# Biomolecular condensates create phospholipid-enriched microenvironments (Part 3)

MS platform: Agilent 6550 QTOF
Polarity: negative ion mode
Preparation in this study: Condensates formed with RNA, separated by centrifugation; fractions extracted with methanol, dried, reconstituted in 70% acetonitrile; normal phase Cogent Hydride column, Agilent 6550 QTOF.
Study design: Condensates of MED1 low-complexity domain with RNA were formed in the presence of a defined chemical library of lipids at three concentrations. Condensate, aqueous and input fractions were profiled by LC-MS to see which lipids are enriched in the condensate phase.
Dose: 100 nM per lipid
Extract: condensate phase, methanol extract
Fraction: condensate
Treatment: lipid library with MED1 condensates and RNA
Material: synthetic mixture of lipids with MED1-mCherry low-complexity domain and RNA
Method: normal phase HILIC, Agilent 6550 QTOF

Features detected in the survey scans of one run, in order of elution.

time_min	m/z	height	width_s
0.27	1038.924	2.6e3	12
0.52	994.935	2.6e3	8
0.61	454.001	3.9e4	5
0.61	233.020	3.9e4	4
0.61	416.037	3.7e4	4
0.61	99.009	3.6e4	7
0.61	641.087	3.5e4	13
0.61	170.993	2.9e4	12
0.61	100.934	2.8e4	7
0.63	171.068	3.2e4	8
0.63	431.087	3.0e4	4
0.65	192.991	3.2e4	14
0.66	154.948	3.1e4	12
0.68	199.170	3.2e4	13
0.68	220.989	3.2e4	14
0.68	226.994	2.8e4	12
0.70	223.134	3.8e4	15
0.70	143.108	3.3e4	13
0.70	352.217	3.2e4	14
0.71	157.123	3.8e4	14
0.71	171.139	3.2e4	14
0.71	277.180	3.1e4	13
0.75	272.064	3.1e4	13
0.75	135.971	2.8e4	12
0.76	373.016	3.5e4	9
0.76	101.048	2.7e4	8
0.78	143.082	3.8e4	12
0.91	629.294	3.9e4	8
0.91	615.278	3.6e4	7
1.06	213.964	3.9e4	23
1.16	645.321	2.4e4	9
1.16	673.354	2.4e4	9
1.18	298.036	3.8e4	10
1.18	152.987	3.7e4	13
1.18	126.953	3.6e4	16
1.18	659.340	2.8e4	9
1.19	639.256	3.0e4	9
1.19	235.007	2.2e4	6
1.21	340.045	2.5e4	8
1.21	419.043	2.2e4	7
1.21	216.968	1.9e4	6
1.23	420.038	2.6e4	10
1.23	127.949	2.5e4	12
1.23	328.895	2.3e4	8
1.23	331.998	2.0e4	8
1.23	156.964	2.0e4	6
1.24	625.240	3.4e4	7
1.24	197.049	2.4e4	21
1.24	424.177	2.4e4	9
1.24	605.155	2.3e4	7
1.24	982.992	2.0e4	14
1.24	1035.996	1.3e4	12
1.26	382.130	2.3e4	8
1.28	159.919	1.8e4	4
1.29	765.365	3.1e4	6
1.29	1223.557	2.0e4	4
1.29	692.339	1.9e4	5
1.29	984.149	1.7e4	4
1.29	202.915	1.6e4	14
1.29	998.163	1.5e4	4
1.29	489.139	9.3e3	4
1.31	162.914	3.5e4	7
1.31	757.313	2.7e4	5
1.31	789.443	2.6e4	7
1.31	955.992	2.5e4	5
1.31	245.986	2.3e4	16
1.31	956.117	2.0e4	5
1.31	115.921	2.0e4	6
1.31	942.099	2.0e4	5
1.31	1181.511	1.9e4	4
1.31	970.129	1.7e4	4
1.31	1091.371	1.5e4	5
1.31	356.172	1.4e4	8
1.33	724.975	3.8e4	7
1.33	597.178	3.2e4	6
1.33	958.055	2.2e4	5
1.33	729.283	2.1e4	6
1.33	861.501	1.6e4	4
1.33	195.953	1.5e4	7
1.33	701.252	1.4e4	5
1.33	846.017	1.2e4	4
1.33	592.311	9.5e3	4
1.33	886.042	8.9e3	4
1.34	194.990	3.9e4	10
1.34	1055.371	3.3e4	6
1.34	244.989	2.4e4	11
1.34	965.279	2.3e4	6
1.34	180.990	1.8e4	9
1.34	294.985	1.7e4	6
1.34	785.010	1.2e4	4
1.34	230.005	1.2e4	7
1.34	487.116	1.2e4	5
1.34	570.259	1.1e4	6
1.34	433.015	1.0e4	5
1.34	333.009	9.7e3	6
1.36	130.993	3.1e4	8
1.36	352.996	3.0e4	5
1.36	276.994	2.7e4	7
1.36	180.034	2.6e4	12
1.36	192.991	2.4e4	8
